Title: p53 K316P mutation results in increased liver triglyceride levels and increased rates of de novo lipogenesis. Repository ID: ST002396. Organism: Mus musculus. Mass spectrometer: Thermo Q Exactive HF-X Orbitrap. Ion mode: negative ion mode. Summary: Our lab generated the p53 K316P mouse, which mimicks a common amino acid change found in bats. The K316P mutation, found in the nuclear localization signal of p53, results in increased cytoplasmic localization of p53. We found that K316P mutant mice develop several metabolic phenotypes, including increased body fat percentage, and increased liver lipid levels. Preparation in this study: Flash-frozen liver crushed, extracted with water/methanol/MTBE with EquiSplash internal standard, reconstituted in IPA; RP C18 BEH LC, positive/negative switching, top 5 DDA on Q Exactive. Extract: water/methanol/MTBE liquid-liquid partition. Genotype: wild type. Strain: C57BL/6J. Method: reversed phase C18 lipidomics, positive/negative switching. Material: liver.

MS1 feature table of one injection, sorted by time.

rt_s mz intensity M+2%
830 1203.8815 3.4e5 -
830 279.2333 2.7e5 -
830 294.1828 2.5e5 -
830 1135.7559 2.1e5 -
830 886.5553 1.8e5 -
830 298.9931 1.6e5 -
830 452.9985 1.6e5 -
830 915.9139 1.6e5 -
830 453.0173 1.5e5 -
830 365.0043 1.5e5 -
830 481.0109 1.4e5 -
830 387.0072 1.4e5 -
830 496.1006 1.4e5 -
830 502.9956 1.2e5 -
832 1515.9581 1.2e6 47
832 1567.9827 9.8e5 47
832 1489.9480 8.3e5 53
832 671.4671 3.1e5 -
832 1531.9311 2.9e5 89
832 340.2035 2.5e5 -
832 1464.9324 2.5e5 -
832 216.9891 2.0e5 -
832 521.5311 1.8e5 -
832 485.2794 1.7e5 -
832 278.9869 1.5e5 -
832 347.0127 1.5e5 -
832 467.0140 1.4e5 -
832 648.0473 1.4e5 -
832 551.0342 1.3e5 -
832 894.0468 1.2e5 -
832 507.0268 1.2e5 -
833 1421.9486 1.5e6 -
833 1541.9673 1.4e6 39
833 1526.0089 1.1e6 49
833 1557.9423 5.1e5 58
833 1609.9567 3.3e5 -
833 1583.9483 2.5e5 -
833 1636.9727 2.4e5 -
833 1538.9457 2.2e5 -
833 495.0079 2.0e5 -
833 452.0373 1.7e5 -
833 1797.2128 1.6e5 -
833 419.0130 1.3e5 -
834 864.5279 1.8e5 -
834 433.0105 1.6e5 -
834 415.0014 1.5e5 -
834 370.9944 1.4e5 -
834 367.0007 1.0e5 -
834 257.0041 8.7e4 -
836 1119.9072 4.2e5 -
836 799.6713 2.3e5 -
836 845.0750 2.2e5 -
836 1068.8781 2.2e5 -
836 851.5653 2.1e5 -
836 831.6609 1.9e5 -
836 308.9979 1.7e5 -
836 377.0046 1.3e5 -
836 433.0487 1.3e5 -
836 771.6406 1.2e5 -
836 219.8452 9.7e4 -
837 218.7128 2.4e5 -
837 302.2056 1.9e5 -
837 863.5996 1.9e5 -
837 425.2581 1.6e5 -
837 428.9979 1.3e5 -
837 392.9976 1.0e5 -
838 1466.0191 6.8e5 31
838 1093.8919 5.3e5 -
838 1439.9995 4.9e5 53
838 1413.9802 3.4e5 -
838 242.9865 1.9e5 -
838 1387.9619 1.8e5 -
838 1041.8605 1.8e5 -
838 1435.9670 1.5e5 -
838 493.0108 1.3e5 -
838 396.9918 1.3e5 -
838 744.5545 1.2e5 -
838 435.0075 1.1e5 -
838 485.0047 1.1e5 -
838 529.3061 9.2e4 -
838 279.1640 9.1e4 -
838 218.9881 8.8e4 -
838 288.9918 8.6e4 -
838 298.0723 8.6e4 -
840 1488.0017 1.6e5 -
840 358.9948 1.5e5 -
840 463.0015 1.2e5 -
840 354.9819 1.2e5 -
841 1105.8662 1.3e5 -
841 501.0366 1.2e5 -
841 454.9946 1.0e5 -
842 341.1092 8.1e5 -
842 1002.8510 5.5e5 21
842 898.6071 2.0e5 -
842 533.0431 1.5e5 -
842 383.0140 1.2e5 -
842 243.1794 1.2e5 -
842 469.0106 1.2e5 -
842 409.3115 1.2e5 -
842 495.0459 1.1e5 -
842 401.0430 1.1e5 -
842 446.9891 9.0e4 -
844 925.7524 8.7e5 -
844 899.7352 8.4e5 33
844 235.9261 1.9e5 -
844 861.6088 1.3e5 -
844 457.0106 1.2e5 -
844 527.0143 1.2e5 -
844 409.0105 1.2e5 -
844 581.0507 1.1e5 -
844 497.0239 1.1e5 -
844 424.9860 1.1e5 -
844 377.0227 1.0e5 -
844 461.0235 8.6e4 -
844 297.0162 8.4e4 -
844 441.0342 7.8e4 -
845 863.5557 2.7e5 -
845 976.7727 2.0e5 -
845 264.9908 1.7e5 -
845 479.0329 1.3e5 -
845 583.0399 1.2e5 -
845 449.0232 1.2e5 -
845 628.0428 1.1e5 -
845 271.2283 1.1e5 -
845 366.9818 9.5e4 -
845 445.0306 8.3e4 -
846 727.0049 1.3e6 -
846 740.0130 6.9e5 -
846 976.8351 5.3e5 -
846 949.7509 3.8e5 -
846 1179.8830 2.1e5 -
846 1153.8698 2.0e5 -
846 975.7676 1.9e5 -
846 512.9981 1.5e5 -
846 535.5470 1.5e5 -
846 331.0003 1.4e5 -
846 511.0012 1.2e5 -
846 320.9973 1.2e5 -
846 1375.9650 1.0e5 -
846 482.9894 9.4e4 -
846 530.9877 9.1e4 -
848 700.4882 1.3e6 -
848 1506.0432 6.5e5 -
848 752.5188 2.4e5 -
848 1528.0248 1.9e5 -
848 1165.8688 1.5e5 -
848 326.9885 1.3e5 -
848 481.0109 1.2e5 -
848 305.0227 1.2e5 -
848 338.9881 1.1e5 -
848 281.2488 1.1e5 -
848 302.9876 1.0e5 -
848 878.5942 9.8e4 -
848 371.0144 7.0e4 -
849 1423.9649 1.5e6 -
849 1502.0103 6.6e5 -
849 1465.9651 3.2e5 -
849 336.9911 1.7e5 -
849 1543.9788 1.5e5 -
849 1446.9510 1.4e5 -
849 465.0173 1.4e5 -
849 340.9842 1.3e5 -
849 361.0100 1.2e5 -
849 410.9884 1.1e5 -
849 334.9941 1.1e5 -
849 479.0139 1.1e5 -
849 498.0986 1.1e5 -
849 491.0142 9.8e4 -
849 676.0565 9.6e4 -
849 337.0097 8.9e4 -
849 272.9967 8.8e4 -
851 1469.9469 5.1e5 -
851 1491.9534 3.0e5 -
851 1518.9712 2.1e5 -
851 405.0166 1.6e5 -
851 386.9887 1.5e5 -
851 322.9936 1.5e5 -
851 318.9822 1.1e5 -
851 492.9914 1.1e5 -
851 477.0367 9.1e4 -
851 345.0160 8.7e4 -
851 619.0206 8.3e4 -
851 434.9891 8.0e4 -
852 1061.9007 2.7e5 -
852 1495.9645 1.7e5 -
852 1537.9345 1.4e5 -
852 395.0134 1.4e5 -
852 533.0049 1.3e5 -
852 488.9982 1.2e5 -
852 283.0009 1.1e5 -
852 507.0079 1.1e5 -
852 523.0402 9.7e4 -
853 1121.9224 9.5e5 30
853 497.0962 2.7e5 -
853 1442.0120 2.0e5 -
853 778.7673 1.6e5 -
853 485.2799 1.6e5 -
853 1185.8339 1.4e5 -
853 780.7454 1.4e5 -
853 437.0232 1.4e5 -
853 276.9912 1.3e5 -
853 281.0027 1.3e5 -
853 495.0075 1.2e5 -
853 862.5241 1.1e5 -
853 279.1637 1.1e5 -
853 214.9935 9.9e4 -
853 503.0145 9.3e4 -
853 495.0459 9.2e4 -
855 1035.8853 7.9e5 -
855 863.5305 4.9e5 -
855 954.8524 4.4e5 -
855 1163.8932 2.3e5 -
855 1112.8949 2.2e5 -
855 1085.8782 2.1e5 -
855 927.9489 2.1e5 -
855 373.0107 2.0e5 -
855 442.9950 1.2e5 -
855 451.0196 1.1e5 -
855 342.9813 1.1e5 -
855 232.9843 8.4e4 -
855 528.9925 8.4e4 -
855 433.0287 7.4e4 -
856 886.5552 1.6e5 -
856 451.0392 1.4e5 -
856 375.0068 1.3e5 -
856 683.0439 1.2e5 -
856 393.0164 1.1e5 -
856 459.0079 9.9e4 -
856 832.5110 9.6e4 -
857 1009.8704 8.6e5 -
857 862.5786 2.7e5 -
857 902.8192 2.5e5 -
857 376.9854 1.4e5 -
857 549.5627 1.4e5 -
857 377.0863 1.3e5 -
857 401.0040 1.3e5 -
857 1539.9418 1.2e5 -
857 406.9950 1.1e5 -
857 951.7659 1.0e5 -
857 476.9983 9.6e4 -
857 499.0017 9.5e4 -
857 259.0009 9.5e4 -
857 581.0246 8.9e4 -
857 337.0292 7.8e4 -
859 928.8367 4.5e5 -
859 425.0042 1.1e5 -
859 1198.8202 8.9e4 -
859 325.0092 8.5e4 -
860 455.0141 1.6e5 -
860 483.0079 1.6e5 -
860 521.0232 1.2e5 -
860 513.0364 1.1e5 -
860 1265.9798 9.6e4 -
860 857.6769 9.6e4 -
860 1217.8339 9.2e4 -
860 229.0734 7.0e4 -
862 723.9820 4.7e5 -
862 519.0268 1.6e5 -
862 342.1128 1.2e5 -
862 396.9914 1.1e5 -
862 511.0199 1.0e5 -
862 257.0045 9.7e4 -
862 740.0146 9.5e4 -
862 424.9858 8.0e4 -
862 794.0714 6.8e4 -
863 701.4943 7.0e5 -
863 901.7530 6.9e5 -
863 242.1763 6.1e5 -
863 927.7685 5.7e5 -
863 435.0074 1.2e5 -
863 511.0394 1.1e5 -
864 714.5039 6.0e5 -
864 1109.9227 2.7e5 -
864 249.9782 1.8e5 -
864 400.9864 9.7e4 -
866 1431.0167 1.1e6 20
866 1083.9078 7.2e5 -
866 1004.8679 6.7e5 -
866 551.0341 1.6e5 -
866 304.9840 1.5e5 -
866 421.0107 1.4e5 -
866 382.9949 1.4e5 -
866 531.0272 1.2e5 -
866 250.9947 1.2e5 -
866 291.0072 1.2e5 -
866 541.0309 1.1e5 -
866 366.9819 1.1e5 -
866 334.9941 1.0e5 -
866 427.0192 1.0e5 -
866 1484.0516 1.0e5 -
866 436.9858 1.0e5 -
866 753.5261 1.0e5 -
866 498.0424 9.8e4 -
866 310.9940 9.7e4 -
866 362.9887 8.7e4 -
866 549.0379 7.2e4 -
867 1457.0311 5.9e5 -
867 523.0015 1.7e5 -
867 423.0078 1.7e5 -
867 964.1371 1.1e5 -
867 398.9881 1.1e5 -
867 509.0236 1.1e5 -
867 601.0305 1.0e5 -
867 268.9855 1.0e5 -
867 482.9890 9.9e4 -
867 367.0006 9.7e4 -
867 378.9816 9.4e4 -
867 265.0103 7.2e4 -
867 228.9452 5.7e4 -
868 1508.0600 5.6e5 40
868 863.5148 4.3e5 -
868 1530.0406 2.3e5 -
868 505.0112 1.6e5 -
868 356.9980 1.3e5 -
868 459.0265 1.2e5 -
868 447.0270 1.1e5 -
868 454.0363 1.1e5 -
868 1535.0756 1.1e5 -
868 483.0455 1.1e5 -
868 515.0141 1.0e5 -
868 475.0196 8.8e4 -
868 457.0295 7.5e4 -
868 573.3331 7.4e4 -
868 262.9939 7.3e4 -
870 341.0040 1.9e5 -
870 416.9980 1.2e5 -
870 360.9910 1.2e5 -
870 515.0520 8.8e4 -
870 401.0424 8.3e4 -
870 233.0041 7.8e4 -
871 1470.9512 3.6e5 -
871 320.9975 1.3e5 -
871 246.9999 1.1e5 -
871 563.5786 1.1e5 -
871 832.5122 1.1e5 -
871 479.0335 9.9e4 -
871 377.0043 9.4e4 -
871 373.0695 8.5e4 -
871 272.9963 8.3e4 -
872 1063.9174 7.6e5 -
872 1191.9267 4.1e5 -
872 1113.9106 2.9e5 -
872 969.9944 2.6e5 -
872 1325.1622 1.7e5 -
872 398.2305 1.1e5 -
872 257.0042 1.1e5 -
872 463.0206 1.1e5 -
872 547.0014 1.0e5 -
872 454.9952 1.0e5 -
872 717.7488 8.8e4 -
872 388.9860 6.5e4 -
874 930.8518 1.0e6 33
874 1114.9140 4.5e5 -
874 1799.1168 3.8e5 49
874 485.2796 2.0e5 -
874 302.2038 2.0e5 -
874 920.8234 1.9e5 -
874 1140.9268 1.4e5 -
874 316.9482 1.3e5 -
874 439.0016 1.2e5 -
874 515.0333 1.1e5 -
874 289.0100 9.5e4 -
874 345.0162 9.4e4 -
874 218.9881 9.3e4 -
874 294.9819 9.0e4 -
875 1165.9093 5.4e5 -
875 1087.8936 4.8e5 -
875 1469.9468 3.5e5 -
875 1697.2233 3.4e5 -
875 831.6608 2.1e5 -
875 432.9921 1.5e5 -
875 255.2331 1.2e5 -
875 514.9951 1.2e5 -
875 455.0322 1.1e5 -
875 529.3059 1.1e5 -
875 342.1125 9.2e4 -
875 498.0989 8.9e4 -
875 367.9069 8.9e4 -
877 904.8361 1.2e6 22
877 297.1532 4.0e5 -
877 281.0025 1.2e5 -
877 504.9921 1.2e5 -
877 517.0107 1.1e5 -
877 325.0091 1.1e5 -
877 479.0143 1.1e5 -
877 476.9983 1.1e5 -
877 499.0018 1.0e5 -
877 481.0301 9.9e4 -
877 523.0208 9.4e4 -
877 491.0322 8.7e4 -
877 771.6399 8.5e4 -
878 956.8662 5.3e5 -
878 862.5409 1.4e5 -
878 680.9851 1.4e5 -
878 292.9841 1.4e5 -
878 545.0050 1.2e5 -
878 527.0147 1.1e5 -
878 442.0193 1.1e5 -
878 744.5538 1.0e5 -
878 271.2282 9.1e4 -
